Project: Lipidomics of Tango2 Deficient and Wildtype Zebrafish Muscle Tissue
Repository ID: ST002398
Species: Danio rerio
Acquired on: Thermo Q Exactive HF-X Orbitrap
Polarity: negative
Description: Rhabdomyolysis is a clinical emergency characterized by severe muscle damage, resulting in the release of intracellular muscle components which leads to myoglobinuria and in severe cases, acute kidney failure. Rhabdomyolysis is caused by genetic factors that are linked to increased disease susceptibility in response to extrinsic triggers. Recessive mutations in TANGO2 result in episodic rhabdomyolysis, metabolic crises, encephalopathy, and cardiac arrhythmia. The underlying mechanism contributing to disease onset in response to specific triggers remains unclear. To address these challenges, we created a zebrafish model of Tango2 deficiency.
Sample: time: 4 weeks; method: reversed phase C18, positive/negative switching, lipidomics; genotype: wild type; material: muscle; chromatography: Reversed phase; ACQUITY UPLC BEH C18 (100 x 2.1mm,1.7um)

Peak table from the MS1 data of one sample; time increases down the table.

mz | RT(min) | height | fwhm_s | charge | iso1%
814.639 | 13.06 | 6.9e5 | 8 | 1 | 66
706.675 | 13.06 | 4.1e5 | 11 | - | -
1489.923 | 13.06 | 3.8e5 | 20 | - | -
649.652 | 13.06 | 3.7e5 | 8 | - | -
1666.967 | 13.06 | 3.1e5 | 10 | - | -
891.840 | 13.06 | 2.8e5 | 11 | - | -
775.545 | 13.06 | 2.5e5 | 8 | - | -
752.679 | 13.06 | 2.5e5 | 10 | - | -
664.627 | 13.08 | 1.9e6 | 14 | 1 | 47
842.712 | 13.08 | 1.5e6 | 7 | 1 | 51
843.820 | 13.08 | 5.6e5 | 22 | 1 | 63
700.605 | 13.08 | 4.9e5 | 11 | - | -
1010.707 | 13.08 | 3.7e5 | 11 | - | -
730.621 | 13.08 | 3.6e5 | 93 | - | -
810.644 | 13.08 | 2.9e5 | 10 | - | -
861.623 | 13.08 | 2.7e5 | 5 | - | -
1415.906 | 13.08 | 2.2e5 | 16 | - | -
824.701 | 13.10 | 1.7e6 | 12 | 1 | 45
870.707 | 13.10 | 1.1e6 | 7 | - | -
248.996 | 13.10 | 3.4e5 | 122 | - | -
373.010 | 13.10 | 3.0e5 | 19 | - | -
324.990 | 13.10 | 2.4e5 | 23 | - | -
830.667 | 13.13 | 3.5e6 | 7 | 1 | 57
933.695 | 13.13 | 3.0e6 | 7 | 1 | 40
968.735 | 13.13 | 2.9e6 | 8 | 1 | 54
1441.922 | 13.13 | 1.5e6 | 22 | - | -
716.636 | 13.13 | 1.3e6 | 5 | 1 | 62
984.690 | 13.13 | 1.0e6 | 7 | - | -
887.847 | 13.13 | 9.2e5 | 14 | 1 | 59
1146.815 | 13.13 | 7.6e5 | 7 | - | -
367.358 | 13.13 | 3.4e5 | 5 | - | -
837.093 | 13.13 | 2.7e5 | 36 | - | -
862.544 | 13.13 | 2.6e5 | 10 | - | -
857.730 | 13.13 | 2.4e5 | 14 | - | -
886.739 | 13.15 | 2.3e6 | 7 | - | -
926.732 | 13.15 | 1.6e6 | 7 | 1 | 63
1000.771 | 13.15 | 8.1e5 | 5 | - | -
908.716 | 13.15 | 6.6e5 | 11 | - | -
301.673 | 13.15 | 5.3e5 | 19 | - | -
1103.639 | 13.15 | 5.1e5 | 5 | - | -
922.713 | 13.15 | 4.7e5 | 10 | - | -
415.018 | 13.15 | 3.2e5 | 47 | - | -
254.987 | 13.15 | 2.5e5 | 27 | - | -
344.997 | 13.15 | 2.3e5 | 57 | - | -
913.741 | 13.17 | 3.0e6 | 7 | 1 | 58
853.720 | 13.17 | 2.5e6 | 7 | - | -
994.749 | 13.17 | 5.1e5 | 12 | 1 | 68
828.579 | 13.17 | 4.6e5 | 54 | - | -
903.713 | 13.17 | 4.3e5 | 9 | - | -
852.576 | 13.17 | 2.5e5 | 15 | - | -
803.788 | 13.19 | 2.3e6 | 5 | 1 | 57
1491.936 | 13.19 | 1.7e6 | 24 | 1 | 86
954.758 | 13.19 | 8.1e5 | 5 | - | -
746.750 | 13.19 | 3.7e5 | 14 | - | -
471.025 | 13.19 | 3.1e5 | 102 | - | -
341.109 | 13.19 | 2.5e5 | 26 | - | -
768.557 | 13.19 | 2.5e5 | 26 | - | -
773.778 | 13.22 | 3.5e6 | 5 | 1 | 60
577.594 | 13.22 | 1.9e6 | 27 | 1 | 41
678.643 | 13.22 | 1.9e6 | 7 | 1 | 47
854.667 | 13.22 | 1.5e6 | 7 | 1 | 51
1442.925 | 13.22 | 1.2e6 | 26 | - | -
636.633 | 13.22 | 9.3e5 | 7 | 1 | 52
980.775 | 13.22 | 4.7e5 | 8 | - | -
947.901 | 13.22 | 4.6e5 | 19 | - | -
933.888 | 13.22 | 3.3e5 | 26 | - | -
436.028 | 13.22 | 2.4e5 | 41 | - | -
900.715 | 13.24 | 3.4e6 | 7 | 1 | 55
1012.778 | 13.24 | 2.0e6 | 7 | 1 | 62
859.852 | 13.24 | 1.7e6 | 8 | 1 | 77
892.689 | 13.24 | 1.7e6 | 7 | 1 | 39
877.696 | 13.24 | 1.2e6 | 9 | 1 | 53
710.626 | 13.24 | 1.1e6 | 5 | - | -
711.672 | 13.24 | 1.1e6 | 12 | 1 | 28
736.685 | 13.24 | 6.9e5 | 7 | - | -
880.682 | 13.24 | 5.3e5 | 9 | - | -
1541.952 | 13.24 | 5.1e5 | 28 | 1 | 106
903.629 | 13.24 | 5.0e5 | 5 | - | -
864.569 | 13.24 | 3.8e5 | 22 | - | -
906.722 | 13.24 | 3.6e5 | 7 | - | -
1015.970 | 13.24 | 3.4e5 | 7 | - | -
756.675 | 13.24 | 3.4e5 | 11 | - | -
803.569 | 13.24 | 2.9e5 | 12 | - | -
1003.931 | 13.24 | 2.2e5 | 7 | - | -
864.732 | 13.26 | 2.0e6 | 7 | 1 | 78
643.606 | 13.26 | 8.3e5 | 7 | - | -
828.653 | 13.28 | 3.3e6 | 8 | 1 | 57
910.738 | 13.28 | 1.7e6 | 7 | 1 | 72
711.630 | 13.28 | 1.3e6 | 8 | 1 | 41
794.624 | 13.28 | 6.9e5 | 5 | - | -
762.509 | 13.28 | 4.9e5 | 26 | - | -
355.020 | 13.28 | 2.6e5 | 19 | - | -
420.991 | 13.28 | 2.5e5 | 35 | - | -
773.498 | 13.31 | 2.5e6 | 5 | 1 | 49
392.391 | 13.31 | 1.3e6 | 5 | - | -
666.642 | 13.31 | 1.1e6 | 12 | 1 | 36
957.741 | 13.31 | 7.6e5 | 8 | - | -
793.558 | 13.31 | 7.0e5 | 8 | 1 | 58
1046.780 | 13.31 | 5.1e5 | 11 | - | -
841.843 | 13.31 | 4.3e5 | 9 | - | -
